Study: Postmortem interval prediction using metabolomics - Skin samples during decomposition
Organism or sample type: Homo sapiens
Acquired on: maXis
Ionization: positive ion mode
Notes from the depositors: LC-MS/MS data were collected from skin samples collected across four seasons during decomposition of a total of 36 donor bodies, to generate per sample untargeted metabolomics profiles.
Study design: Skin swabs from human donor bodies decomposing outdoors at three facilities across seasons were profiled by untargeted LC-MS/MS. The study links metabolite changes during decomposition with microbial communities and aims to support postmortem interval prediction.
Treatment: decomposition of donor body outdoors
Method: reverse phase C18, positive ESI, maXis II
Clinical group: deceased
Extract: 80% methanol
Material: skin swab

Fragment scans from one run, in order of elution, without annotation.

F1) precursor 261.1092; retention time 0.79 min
# w (up to 5%)
171.0728 / 236.9526
# m (5 to 25%)
109.0593 / 112.0297 / 112.0754 / 132.1052 / 140.0804 / 142.0494 / 156.9688 / 160.0943 / 171.0900 / 186.1013 / 189.0713 / 189.1349 / 190.1040 / 192.0677 / 194.1455 / 197.0623 / 200.0996 / 214.1496 / 217.1031 / 218.1163 / 226.1609 / 227.0858 / 233.0177 / 233.0408 / 236.9852 / 242.1226 / 242.1556 / 243.1003 / 243.1494 / 244.1236 / 245.0894 / 259.0590
# vs (over 60%)
189.1038 / 261.1084

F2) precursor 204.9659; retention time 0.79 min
# m (5 to 25%)
188.1304
# s (25 to 60%)
122.1033 / 144.1001 / 145.1102 / 146.0560 / 150.0918 / 152.1077 / 159.0454 / 159.0702 / 168.0994 / 176.0953 / 181.0685 / 183.0649 / 186.1075 / 186.1288 / 186.1530 / 187.0644
# vs (over 60%)
88.0430 / 158.1187 / 186.0806

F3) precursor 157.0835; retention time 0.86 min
# w (up to 5%)
99.0457 / 111.0882 / 125.0011 / 139.0808 / 140.0763
# m (5 to 25%)
121.1023
# vs (over 60%)
157.0839

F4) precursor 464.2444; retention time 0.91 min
# w (up to 5%)
96.0485 / 123.0869 / 148.1303 / 163.0778 / 225.0756 / 239.1436 / 244.1360 / 250.1133 / 251.1010 / 252.1266 / 305.0111 / 335.1366 / 337.0911 / 343.0252 / 355.1093 / 365.1736 / 372.0950 / 389.1673 / 413.2495 / 438.9807
# m (5 to 25%)
106.0731 / 123.1038 / 217.1589 / 365.0872 / 366.1340
# s (25 to 60%)
105.0701
# vs (over 60%)
122.0964

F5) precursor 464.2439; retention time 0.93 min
# w (up to 5%)
100.1062 / 123.0525 / 197.0775 / 224.9944 / 255.1151 / 262.1161 / 272.9935 / 297.0465 / 305.0588 / 307.1497 / 319.0519 / 329.9979 / 331.1077 / 333.0833 / 344.0556 / 356.1762 / 365.1003 / 447.1291
# m (5 to 25%)
88.1080 / 106.0510 / 121.9947 / 123.1014 / 172.0677 / 182.0831 / 268.9824 / 337.1085 / 365.1374 / 442.3303 / 448.1464
# s (25 to 60%)
105.0721
# vs (over 60%)
122.0971

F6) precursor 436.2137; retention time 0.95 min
# w (up to 5%)
169.0173 / 183.0785 / 198.0941 / 209.0577 / 218.0607 / 233.0774 / 274.0354 / 285.0909 / 307.1727 / 319.1086 / 337.0763 / 383.9839
# m (5 to 25%)
105.0708 / 123.1059 / 191.0573 / 192.0510 / 197.1057 / 225.0126 / 290.0894 / 302.1491 / 303.1014 / 390.1430
# vs (over 60%)
122.0974

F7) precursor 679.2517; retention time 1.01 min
# m (5 to 25%)
338.1080 / 366.1389
# s (25 to 60%)
337.0941
# vs (over 60%)
365.1357

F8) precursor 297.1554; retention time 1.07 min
# w (up to 5%)
106.8713 / 279.0138
# m (5 to 25%)
95.0894 / 97.0650 / 105.0353 / 111.0641 / 127.0791 / 133.0686 / 142.1215 / 147.1168 / 156.0745 / 167.0585 / 169.1185 / 181.0383 / 183.0692 / 183.1463 / 195.0998 / 212.1346 / 221.1754 / 223.0818 / 224.0681 / 237.0805 / 252.0808 / 252.1580 / 252.1835 / 252.2370 / 254.0614 / 257.2326 / 259.0610 / 263.2206 / 278.2029 / 279.1450 / 281.1791 / 294.0465
# s (25 to 60%)
110.0682
# vs (over 60%)
297.1558

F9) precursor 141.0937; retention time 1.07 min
# m (5 to 25%)
111.0498 / 113.9675 / 125.0628 / 133.0616
# vs (over 60%)
97.0655 / 141.0949

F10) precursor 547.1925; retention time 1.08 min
# m (5 to 25%)
233.0772 / 338.1136
# vs (over 60%)
337.1041

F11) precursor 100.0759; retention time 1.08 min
# m (5 to 25%)
100.0512
# vs (over 60%)
100.0723

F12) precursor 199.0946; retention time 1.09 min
# w (up to 5%)
85.0673 / 181.0573
# m (5 to 25%)
105.0318 / 106.0387 / 123.0329 / 129.0746 / 170.8797 / 171.0611 / 179.0029 / 182.0532 / 183.0890 / 184.0952
# vs (over 60%)
199.0927

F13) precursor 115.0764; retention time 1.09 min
# w (up to 5%)
97.0492
# vs (over 60%)
115.0752

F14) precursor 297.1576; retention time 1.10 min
# m (5 to 25%)
95.0892 / 111.0444 / 113.1362 / 123.0655 / 142.0578 / 197.0823 / 222.0366 / 244.1281 / 249.2334 / 251.0647 / 251.1463 / 254.9662 / 265.1051 / 278.1474 / 278.2126 / 278.2342 / 279.0895 / 291.0724
# s (25 to 60%)
110.0700 / 169.0473 / 186.0750 / 190.9928 / 197.0530 / 257.2504 / 260.1432 / 263.2368 / 279.2253 / 295.1172 / 295.2226
# vs (over 60%)
156.0775

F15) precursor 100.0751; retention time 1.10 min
# vs (over 60%)
100.0760

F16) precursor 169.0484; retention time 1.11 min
# m (5 to 25%)
119.0203 / 125.0626 / 133.0716
# vs (over 60%)
169.0474

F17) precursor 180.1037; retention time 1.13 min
# w (up to 5%)
105.0357
# m (5 to 25%)
106.0758 / 134.0855 / 162.0578
# s (25 to 60%)
105.0714
# vs (over 60%)
180.1012

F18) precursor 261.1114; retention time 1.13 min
# w (up to 5%)
99.0481 / 185.0693 / 189.0266 / 201.0923 / 209.0901 / 216.8915 / 228.1270 / 232.1573 / 237.9130 / 242.1609 / 244.1084 / 247.8514 / 259.1879
# m (5 to 25%)
158.1173 / 208.0822 / 209.1152 / 215.0511 / 229.0302 / 244.1602 / 244.1913
# vs (over 60%)
261.1105

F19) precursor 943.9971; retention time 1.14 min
# w (up to 5%)
318.8481 / 352.0361 / 560.6632 / 686.9316 / 805.0656 / 847.9550 / 896.4294
# m (5 to 25%)
243.0818 / 517.9960 / 558.1026 / 644.8354 / 657.9750 / 860.9702
# vs (over 60%)
944.0010

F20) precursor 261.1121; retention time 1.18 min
# w (up to 5%)
100.9653 / 102.0555 / 113.0939 / 125.9975 / 131.0666 / 158.1196 / 167.0667 / 183.1587 / 184.1673 / 190.1367 / 191.1152 / 195.2516 / 205.0053 / 205.0446 / 207.1375 / 218.0813 / 225.1168 / 232.0230 / 233.0368 / 237.0614 / 238.0598 / 238.9785 / 242.1304 / 242.1850 / 242.9401 / 243.1111 / 243.1753 / 244.1156 / 244.1972 / 259.2076 / 259.2411
# vs (over 60%)
261.1106

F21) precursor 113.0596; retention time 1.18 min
# w (up to 5%)
96.1293
# m (5 to 25%)
95.0465 / 95.0767
# vs (over 60%)
113.0620

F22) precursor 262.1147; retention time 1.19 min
# m (5 to 25%)
107.0863 / 116.9503 / 185.0586 / 258.9356
# s (25 to 60%)
95.0623 / 105.0354 / 113.0593 / 172.1299 / 180.1793 / 193.0522 / 197.0103 / 205.0190 / 214.9539 / 217.1095 / 226.0994 / 227.0689 / 233.0917 / 244.1877 / 245.1490 / 246.1374
# vs (over 60%)
184.1727 / 190.1449 / 243.1646 / 259.1208

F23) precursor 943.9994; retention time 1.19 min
# w (up to 5%)
207.0222 / 499.0790 / 607.9109 / 628.1846 / 678.9728 / 686.0992 / 689.7733 / 723.0667 / 899.8412 / 915.1392
# m (5 to 25%)
204.0466 / 263.0814 / 273.1143 / 285.7105 / 381.1247 / 419.0897 / 502.5941 / 628.7944 / 806.2155 / 940.9548
# vs (over 60%)
943.9933

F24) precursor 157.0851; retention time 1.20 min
# m (5 to 25%)
97.0452 / 106.9982 / 110.1048 / 125.0993 / 139.0762
# vs (over 60%)
157.0815

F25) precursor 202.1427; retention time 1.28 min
# w (up to 5%)
93.0645
# m (5 to 25%)
88.0330 / 102.0595 / 116.9674 / 132.0710 / 144.0989 / 158.1229 / 167.0245 / 183.1386 / 184.1134
# s (25 to 60%)
188.0755
# vs (over 60%)
202.1424

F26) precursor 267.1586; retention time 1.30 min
# w (up to 5%)
214.0114
# m (5 to 25%)
105.0258 / 111.0841 / 112.0798 / 173.0709 / 174.0560 / 174.0900 / 187.1236 / 195.1235 / 197.0191 / 199.0968 / 232.1525 / 245.0385 / 248.0387 / 249.1556 / 251.1598 / 251.1758 / 261.0030
# vs (over 60%)
267.1572

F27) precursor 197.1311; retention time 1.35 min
# m (5 to 25%)
105.0237 / 114.0686 / 164.0845 / 178.0732 / 179.0847 / 179.1184
# vs (over 60%)
197.1293

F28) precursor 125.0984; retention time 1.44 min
# m (5 to 25%)
107.0894 / 108.0892
# s (25 to 60%)
84.9611
# vs (over 60%)
125.0974

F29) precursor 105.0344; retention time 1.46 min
# m (5 to 25%)
104.9408 / 105.0031
# s (25 to 60%)
105.0705
# vs (over 60%)
105.0328

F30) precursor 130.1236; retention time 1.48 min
# m (5 to 25%)
113.1049
# vs (over 60%)
130.1217

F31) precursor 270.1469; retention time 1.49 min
# m (5 to 25%)
91.0454 / 105.0392 / 107.0618 / 109.0716 / 120.0248 / 125.0887 / 157.0532 / 163.1238 / 179.1132 / 180.1535 / 185.1384 / 208.0564 / 211.0243 / 219.1149 / 229.2236 / 231.0619 / 247.0091 / 253.1082
# s (25 to 60%)
224.1386 / 252.1314 / 253.1434
# vs (over 60%)
270.1474

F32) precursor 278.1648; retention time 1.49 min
# m (5 to 25%)
149.1352
# s (25 to 60%)
205.0345 / 243.1909 / 259.0665 / 260.1377 / 276.2711
# vs (over 60%)
105.0377 / 109.1045 / 188.1331 / 208.1124 / 249.0284 / 262.1461 / 276.2384

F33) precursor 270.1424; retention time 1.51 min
# m (5 to 25%)
123.0565 / 140.0502 / 163.1073 / 208.1001 / 224.0938 / 227.0520 / 243.9485 / 247.0455 / 253.1263 / 261.0310
# s (25 to 60%)
95.0398 / 105.0221 / 111.0483 / 126.0950 / 133.0186 / 157.0595 / 179.1064 / 180.1492 / 215.0319 / 224.1354 / 226.1232 / 228.1125 / 235.1448 / 252.0958 / 268.2121
# vs (over 60%)
163.1300 / 252.1376

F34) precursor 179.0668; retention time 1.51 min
# w (up to 5%)
99.0843
# m (5 to 25%)
105.0338 / 134.0694 / 137.0485 / 138.0334 / 142.0875 / 163.0638 / 165.1742
# vs (over 60%)
179.0683

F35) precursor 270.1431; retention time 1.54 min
# w (up to 5%)
253.1626
# m (5 to 25%)
105.0725 / 157.0532 / 159.1140 / 162.1270 / 163.0888 / 164.1246 / 167.0365 / 167.1085 / 172.0664 / 178.9763 / 179.1245 / 186.0625 / 191.1168 / 204.0527 / 205.0074 / 206.1173 / 208.1523 / 214.0767 / 242.0778 / 243.1012 / 252.0751 / 252.1013
# s (25 to 60%)
163.1185 / 180.1502 / 224.1423
# vs (over 60%)
252.1345 / 270.1453

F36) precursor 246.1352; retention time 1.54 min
# m (5 to 25%)
111.0339 / 183.0884 / 185.1408 / 194.2013
# s (25 to 60%)
130.0352 / 159.0608 / 164.1077 / 173.1205 / 177.1022 / 194.0760 / 200.1713 / 201.1216 / 210.1188 / 215.0158 / 235.0933
# vs (over 60%)
182.1133 / 200.1307

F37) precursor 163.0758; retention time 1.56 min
# m (5 to 25%)
106.0344
# s (25 to 60%)
100.1153
# vs (over 60%)
105.0273

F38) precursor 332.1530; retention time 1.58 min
# w (up to 5%)
126.0991 / 141.0880 / 149.0209 / 165.0591 / 169.0786 / 174.1223 / 214.0845 / 235.0887 / 245.1152 / 285.0609 / 288.9512 / 291.0866 / 292.0574 / 295.1745 / 314.0970
# m (5 to 25%)
149.0030 / 150.0525 / 151.0974 / 157.0877 / 174.1576 / 224.9398 / 233.0635 / 315.1264 / 316.0703
# vs (over 60%)
149.0627

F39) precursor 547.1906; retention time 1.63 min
# w (up to 5%)
339.0624
# m (5 to 25%)
233.0746 / 338.1087 / 339.1110
# vs (over 60%)
337.1052

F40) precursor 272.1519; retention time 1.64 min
# m (5 to 25%)
163.1201 / 172.0119 / 173.0550 / 173.0809 / 201.1128 / 205.1297 / 211.0864 / 228.0571 / 239.0134 / 240.2818 / 253.1656 / 254.1646 / 266.1078 / 270.1363 / 270.1526
# vs (over 60%)
172.0560
